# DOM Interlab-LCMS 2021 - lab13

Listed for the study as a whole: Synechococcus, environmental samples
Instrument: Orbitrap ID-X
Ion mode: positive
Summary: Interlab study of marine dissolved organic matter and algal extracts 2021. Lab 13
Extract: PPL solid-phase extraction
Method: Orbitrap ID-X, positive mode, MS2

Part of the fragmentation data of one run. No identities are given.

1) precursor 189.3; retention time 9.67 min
[189.3,31] [189.3,32] [189.3,18] [174.3,7]
[173.5,8] [171.3,9] [165.1,2] [161.3,9]
[157.2,24] [143.2,9] [140.9,2] [139.2,21]
[111.2,39] [107.0,3] [105.2,6] [93.2,5]
[83.2,100] [69.1,32] [61.0,2] [55.1,70]
[55.1,6]

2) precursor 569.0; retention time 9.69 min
[569.0,100] [568.9,2] [552.0,11] [551.8,3]
[551.0,20] [533.9,4] [533.8,3] [533.8,4]
[533.7,2] [532.9,7] [519.7,3] [519.7,2]
[515.8,2] [501.7,2] [501.7,3] [501.7,2]
[483.7,2] [480.8,2] [462.8,3] [459.6,2]
[444.8,3] [441.6,3] [326.6,5] [173.5,2]
[170.3,8] [116.2,2] [95.2,3] [81.2,2]

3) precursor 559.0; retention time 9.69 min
[559.0,13] [558.8,4] [542.9,21] [541.9,31]
[541.8,4] [523.8,3] [523.7,5] [509.7,9]
[509.7,4] [505.7,3] [492.7,3] [491.7,6]
[381.5,3] [367.6,5] [349.6,4] [309.5,3]
[291.5,13] [234.4,4] [233.4,31] [176.3,6]
[175.3,53] [173.5,12] [158.3,4] [131.2,3]
[118.2,9] [117.2,100] [115.2,11] [99.2,4]

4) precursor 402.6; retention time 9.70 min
[402.6,71] [367.5,51] [353.5,100] [353.5,45]
[343.5,35] [335.5,37] [335.5,53] [321.5,41]
[317.5,96] [307.5,56] [293.4,45] [275.4,77]
[247.4,35] [173.5,50] [169.3,48] [133.2,28]
[109.2,40]

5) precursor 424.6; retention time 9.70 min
[424.7,38] [424.6,50] [407.6,88] [407.6,96]
[389.6,86] [389.5,61] [375.6,90] [375.5,100]
[361.5,44] [357.5,49] [357.5,51] [347.5,65]
[343.5,43] [329.5,60] [329.5,49] [315.4,51]
[287.4,44]

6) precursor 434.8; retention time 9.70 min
[434.8,63] [434.6,2] [417.6,2] [417.6,4]
[403.6,3] [403.5,1] [385.5,2] [375.6,1]
[371.6,2] [357.5,2] [339.5,1] [325.5,1]
[289.6,15] [288.6,100] [270.5,5] [173.5,2]
[85.1,2] [75.1,11] [73.1,2]

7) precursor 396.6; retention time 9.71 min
[379.6,26] [379.6,64] [361.6,100] [361.5,37]
[347.5,51] [333.5,30] [329.5,65] [329.5,30]
[319.5,49] [305.4,24] [301.5,26] [301.4,32]
[287.4,47] [287.4,40] [259.4,29] [245.4,34]

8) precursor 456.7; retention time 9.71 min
[439.7,24] [439.6,58] [421.6,36] [421.6,52]
[407.6,100] [393.6,28] [389.6,30] [389.5,59]
[379.6,41] [375.6,27] [375.5,40] [365.5,31]
[361.5,45] [347.5,39] [329.5,45] [301.4,28]
[287.4,27]

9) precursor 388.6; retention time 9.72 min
[388.6,9] [339.5,11] [339.5,21] [321.5,38]
[307.5,12] [307.4,9] [290.4,20] [289.4,100]
[281.4,10] [279.4,16] [261.4,12] [261.4,9]
[247.4,34] [233.3,10] [219.3,9] [191.3,9]

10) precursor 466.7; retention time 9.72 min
[466.7,57] [466.7,24] [466.7,26] [450.7,18]
[449.7,95] [449.6,54] [448.7,65] [435.6,32]
[431.7,30] [431.6,100] [431.6,33] [417.6,79]
[417.6,44] [403.6,36] [399.6,59] [389.6,42]
[389.5,39] [385.6,31] [371.6,51] [371.5,30]
[357.5,34] [357.5,28] [339.5,30]

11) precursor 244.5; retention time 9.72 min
[244.5,100] [230.4,5] [226.4,6] [212.3,5]
[194.3,32] [193.3,3] [176.3,7] [166.3,11]
[165.3,3] [148.3,20] [147.3,5] [119.2,3]
[85.2,7] [71.2,10] [62.1,22] [57.1,22]

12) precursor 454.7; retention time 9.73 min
[454.7,15] [454.7,19] [437.7,74] [437.6,61]
[419.7,21] [419.6,100] [419.6,40] [405.6,78]
[405.6,60] [391.6,34] [387.6,67] [387.5,34]
[377.6,34] [377.5,36] [359.5,54] [359.5,33]
[345.5,32] [345.5,35] [341.5,33] [327.5,35]

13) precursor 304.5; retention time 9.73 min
[304.6,19] [269.4,47] [255.4,100] [237.4,73]
[223.4,80] [219.4,19] [209.4,39] [193.3,16]
[191.3,69] [175.3,17] [173.3,90] [167.3,31]
[107.2,20] [95.2,26] [81.2,23] [67.1,17]

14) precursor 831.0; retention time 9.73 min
[831.2,7] [579.6,3] [521.6,4] [489.6,4]
[413.1,3] [396.2,3] [392.5,3] [391.5,8]
[359.4,4] [288.6,3] [269.6,3] [264.7,3]
[261.3,3] [244.3,9] [243.3,48] [243.2,2]
[229.3,3] [225.4,5] [201.2,2] [173.5,9]
[173.3,3] [172.8,2] [163.2,6] [156.4,2]
[131.2,5] [114.1,6] [113.1,100] [103.1,31]

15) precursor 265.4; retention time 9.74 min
[249.4,39] [231.4,18] [226.4,100] [226.4,14]
[225.4,19] [221.4,15] [207.3,10] [203.3,12]
[165.3,11] [161.3,9] [133.2,9] [119.2,11]
[100.2,14] [97.2,9] [95.2,10] [81.2,9]

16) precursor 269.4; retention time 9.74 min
[251.4,21] [237.4,39] [237.3,41] [209.3,26]
[205.3,100] [191.3,25] [177.3,72] [173.3,25]
[167.3,34] [153.2,23] [149.2,22] [135.2,21]
[131.2,26] [115.2,81] [111.2,35] [107.2,22]
[95.2,24]

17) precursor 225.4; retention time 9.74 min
[225.4,100] [225.4,24] [197.3,16] [193.3,17]
[175.3,7] [165.3,8] [161.3,6] [147.3,28]
[143.3,12] [119.2,7] [105.2,9] [100.2,35]
[83.2,13] [61.1,13] [57.1,9] [55.1,8]
[55.1,1]

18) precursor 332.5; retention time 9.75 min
[332.6,9] [297.5,10] [283.4,8] [266.4,12]
[265.4,100] [251.4,28] [233.3,32] [223.4,32]
[215.3,4] [209.3,7] [205.3,14] [191.3,25]
[167.2,9] [149.2,5] [135.2,5] [115.2,1]
[111.2,5] [95.1,4]

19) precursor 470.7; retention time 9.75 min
[453.7,59] [453.6,38] [435.7,45] [435.6,86]
[421.6,100] [421.6,63] [403.6,61] [393.6,36]
[393.5,36] [389.5,43] [375.6,50] [375.5,33]
[371.5,36] [361.5,35] [361.5,35] [343.5,49]
[315.5,31] [249.2,77] [247.2,86] [185.2,36]
[145.2,31] [123.1,40]

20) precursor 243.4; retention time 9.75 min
[229.4,19] [225.4,17] [211.3,14] [197.3,5]
[193.3,100] [175.3,21] [165.3,42] [149.2,7]
[147.3,74] [133.2,6] [123.2,6] [121.2,5]
[119.2,12] [105.2,12] [91.1,7] [81.2,8]

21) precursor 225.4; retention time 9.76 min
[225.4,100] [225.4,28] [197.3,16] [193.3,20]
[165.3,9] [161.3,7] [147.3,27] [143.3,11]
[119.2,7] [118.1,1] [105.2,10] [100.2,32]
[83.2,11] [81.2,8] [61.1,12] [57.1,11]
[55.1,7] [55.1,1]

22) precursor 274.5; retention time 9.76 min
[274.5,11] [226.4,2] [225.4,100] [207.3,3]
[197.3,46] [179.3,4] [161.3,9] [147.3,2]
[125.2,6] [121.2,5] [119.2,2] [107.2,4]
[105.2,2] [95.2,3] [81.2,2] [57.1,6]

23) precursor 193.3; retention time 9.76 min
[193.3,44] [175.3,19] [165.3,13] [149.2,15]
[147.3,100] [133.2,7] [131.2,9] [123.2,4]
[119.2,29] [108.1,1] [105.2,29] [93.2,7]
[91.1,19] [81.2,8] [79.1,5] [73.1,1]
[67.1,6] [55.1,4]

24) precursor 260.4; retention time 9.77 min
[260.5,5] [243.4,19] [229.4,39] [225.4,25]
[211.3,18] [197.3,7] [193.3,100] [175.3,16]
[165.3,36] [157.3,3] [147.3,55] [133.2,4]
[123.2,4] [119.2,7] [105.2,6] [81.2,4]

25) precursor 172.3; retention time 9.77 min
[146.9,1] [146.9,2] [146.8,1] [145.2,2]
[138.9,1] [131.3,100] [131.2,3] [130.3,23]
[117.2,90] [116.2,64] [87.2,2] [86.2,3]
[75.2,8] [74.2,13] [72.2,2] [61.1,23]
[61.1,4] [60.1,94] [58.1,27] [57.1,48]
[57.0,1]

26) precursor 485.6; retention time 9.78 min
[485.7,12] [485.6,100] [469.7,7] [451.6,10]
[437.6,13] [419.6,9] [405.6,7] [377.5,7]
[339.6,10] [293.5,15] [291.5,12] [277.5,6]
[147.3,6] [121.2,6] [113.2,7] [95.2,18]
[85.2,8] [81.2,9]

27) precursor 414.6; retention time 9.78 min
[414.7,29] [397.6,64] [379.6,63] [365.5,100]
[365.5,26] [347.5,66] [337.5,46] [337.5,27]
[333.5,42] [319.5,65] [315.4,30] [305.4,69]
[287.4,61] [277.4,29] [273.4,31] [259.4,48]
[245.4,36]

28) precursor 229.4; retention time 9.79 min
[229.4,24] [229.3,10] [211.3,27] [211.1,2]
[193.3,100] [179.3,13] [175.3,14] [165.3,45]
[163.2,2] [151.3,12] [149.2,10] [147.3,68]
[133.2,24] [123.2,11] [119.2,14] [105.2,19]
[91.1,13] [81.2,15] [69.1,2] [55.1,2]

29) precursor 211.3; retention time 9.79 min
[211.3,100] [193.3,89] [179.3,27] [169.3,84]
[165.3,65] [151.3,42] [147.3,50] [146.8,9]
[137.2,25] [133.2,35] [129.1,16] [123.2,6]
[119.2,24] [115.1,10] [105.2,27] [97.2,32]
[95.2,25] [95.1,27] [91.1,21] [89.0,12]
[81.2,35] [55.1,12]

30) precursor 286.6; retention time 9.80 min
[286.6,62] [286.5,11] [269.4,7] [268.5,100]
[255.4,9] [237.4,8] [227.3,12] [219.4,8]
[209.4,16] [191.3,8] [173.3,8] [107.2,8]
[100.2,17] [86.1,36] [71.2,12] [57.1,15]

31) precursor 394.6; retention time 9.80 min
[394.6,21] [377.6,52] [377.5,27] [359.5,26]
[345.5,100] [345.5,23] [327.5,21] [317.5,24]
[317.5,20] [303.5,34] [303.4,18] [299.5,25]
[299.4,18] [287.4,39] [285.4,23] [261.4,27]

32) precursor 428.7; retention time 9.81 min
[428.8,7] [410.7,7] [392.6,22] [317.5,18]
[285.5,11] [254.4,14] [221.3,13] [215.3,14]
[214.4,27] [197.3,86] [165.3,100] [157.2,17]
[140.2,12] [123.2,13] [109.2,19] [95.2,14]
[95.1,17] [83.1,23]

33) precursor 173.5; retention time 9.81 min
[173.5,2] [173.3,100] [173.3,4] [173.3,3]
[160.9,1] [145.2,2] [131.3,15] [131.2,2]
[130.3,4] [117.2,15] [116.2,9] [109.2,1]
[95.1,1] [88.1,1] [74.2,2] [62.9,1]
[61.1,4] [60.1,14] [58.1,4] [57.1,6]
[56.0,1]

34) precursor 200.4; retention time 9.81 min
[200.4,100] [200.3,51] [179.1,3] [176.2,3]
[173.5,6] [171.3,3] [170.3,4] [159.3,18]
[159.1,7] [151.2,5] [146.9,3] [146.8,4]
[138.1,6] [136.1,9] [123.2,7] [123.2,6]
[118.1,4] [115.1,29] [108.1,4] [97.1,8]
[95.2,5] [85.2,6] [81.2,10] [74.2,4]
[71.2,12] [71.1,4] [57.1,21] [56.0,14]

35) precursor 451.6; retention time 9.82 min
[451.7,62] [451.6,100] [435.7,18] [435.6,75]
[434.7,15] [433.7,21] [419.6,34] [417.6,50]
[403.6,56] [403.5,26] [401.6,24] [389.6,45]
[385.5,39] [375.6,32] [375.5,14] [373.5,24]
[357.5,36] [343.5,30] [325.5,24] [315.5,24]
[173.5,34]

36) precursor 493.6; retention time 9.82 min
[493.7,33] [493.7,100] [493.7,36] [493.6,75]
[477.7,40] [477.6,14] [476.8,50] [476.7,11]
[475.7,11] [475.7,17] [459.7,16] [459.7,31]
[458.7,11] [445.6,30] [443.6,15] [441.6,14]
[427.6,24] [399.6,19] [211.4,17] [173.5,26]
[157.3,14] [133.2,20] [125.2,19] [119.2,16]
[109.2,16] [105.2,14] [95.1,15] [93.2,14]

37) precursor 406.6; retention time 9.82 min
[406.7,24] [406.7,19] [406.6,82] [406.6,57]
[389.6,100] [389.5,58] [375.6,60] [371.6,62]
[357.5,52] [347.5,55] [343.5,41] [343.5,53]
[329.5,60] [315.5,46] [311.5,37] [297.4,39]
[269.4,38] [269.4,43]

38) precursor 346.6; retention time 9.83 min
[346.7,28] [297.5,14] [279.4,62] [265.4,27]
[261.4,14] [247.4,78] [233.4,23] [229.3,37]
[219.4,80] [201.3,100] [183.3,17] [165.3,15]
[159.3,17] [153.2,19] [135.2,13] [115.2,36]
[111.2,15] [91.1,13]

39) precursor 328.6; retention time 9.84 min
[328.6,7] [279.4,2] [269.4,2] [219.4,2]
[219.3,2] [173.5,2] [173.3,5] [172.3,100]
[170.2,6] [144.2,2] [140.2,26] [123.2,3]
[109.2,2] [97.2,5] [95.2,10] [81.2,2]

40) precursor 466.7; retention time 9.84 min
[466.7,37] [466.7,42] [450.7,25] [449.7,31]
[449.7,100] [449.6,56] [431.7,42] [431.6,99]
[431.6,35] [417.6,100] [417.6,45] [413.6,36]
[403.6,47] [399.6,68] [389.6,39] [389.5,33]
[385.5,38] [371.6,77] [357.5,40] [343.5,31]
[339.5,34] [173.5,44]

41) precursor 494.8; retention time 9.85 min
[494.8,100] [494.7,7] [478.7,6] [477.8,19]
[477.7,6] [477.7,16] [476.8,58] [463.7,8]
[460.7,5] [460.7,6] [459.7,8] [459.7,12]
[446.6,5] [445.7,5] [445.6,15] [445.6,7]
[431.6,6] [427.6,6] [427.6,8] [413.6,5]
[399.6,9] [385.5,7] [367.5,7] [248.4,9]
[119.2,6] [116.2,11] [107.2,5] [93.2,5]

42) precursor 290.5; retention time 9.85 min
[290.6,100] [241.4,41] [209.3,27] [195.3,35]
[191.3,12] [163.3,59] [145.2,11] [135.3,14]
[125.2,18] [121.2,10] [111.2,17] [107.2,7]
[106.2,11] [88.2,6] [85.1,8] [67.1,6]

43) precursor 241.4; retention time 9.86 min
[241.5,44] [209.3,22] [191.3,20] [163.3,100]
[160.1,2] [145.2,18] [143.2,10] [135.3,24]
[125.2,61] [121.2,19] [111.2,54] [97.2,10]
[93.2,10] [85.1,11] [81.2,9] [79.1,15]
[67.1,18]

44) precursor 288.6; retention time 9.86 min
[241.4,59] [209.3,46] [195.3,54] [191.3,20]
[163.3,100] [145.2,20] [135.3,24] [125.2,28]
[121.2,18] [111.2,31] [108.2,13] [107.2,20]
[106.2,28] [88.2,18] [85.1,15] [57.1,14]

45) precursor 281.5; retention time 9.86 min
[263.4,34] [249.4,33] [240.5,46] [235.4,19]
[221.4,26] [217.3,100] [203.3,21] [203.3,17]
[189.3,52] [189.3,21] [175.3,23] [171.3,31]
[161.3,21] [157.3,18] [133.2,27] [127.2,8]
[105.2,21] [69.1,7]

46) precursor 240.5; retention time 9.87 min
[240.5,100] [209.3,5] [191.3,4] [183.4,3]
[163.3,19] [145.2,3] [135.3,4] [125.2,10]
[121.2,4] [111.2,9] [109.2,4] [95.2,5]
[81.2,3] [71.2,4] [67.1,4] [57.1,9]

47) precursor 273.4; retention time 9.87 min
[241.4,11] [209.3,30] [195.3,36] [191.3,21]
[163.3,100] [145.2,23] [135.3,29] [125.2,31]
[121.2,23] [119.2,6] [111.2,30] [93.2,6]
[85.1,18] [81.2,11] [79.1,9] [67.1,20]

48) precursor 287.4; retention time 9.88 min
[204.9,5] [173.5,6] [173.5,7] [146.9,5]
[146.8,6] [146.8,5] [134.3,5] [133.7,6]
[130.7,5] [124.9,6] [123.3,6] [106.2,100]
[88.2,49] [85.2,6] [71.2,12] [70.1,17]
[66.1,5] [63.0,5] [62.8,5] [60.2,5]
[57.1,31]

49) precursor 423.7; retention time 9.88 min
[423.7,16] [407.6,1] [407.6,1] [389.6,1]
[375.5,1] [264.5,2] [241.5,12] [240.5,100]
[183.4,1] [95.2,1]

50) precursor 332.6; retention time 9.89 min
[332.6,100] [315.5,4] [287.4,4] [283.4,4]
[273.4,3] [270.5,20] [265.4,4] [205.3,4]
[173.5,3] [150.3,7] [141.2,5] [129.2,3]
[123.2,6] [115.2,1] [95.2,3] [88.2,22]
[70.1,3]

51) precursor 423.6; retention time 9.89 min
[423.7,16] [423.6,4] [423.6,2] [407.6,2]
[407.6,3] [389.6,2] [375.6,2] [375.5,2]
[345.5,2] [331.5,1] [329.5,2] [313.5,2]
[285.4,2] [271.4,2] [264.5,4] [241.5,10]
[240.5,100]
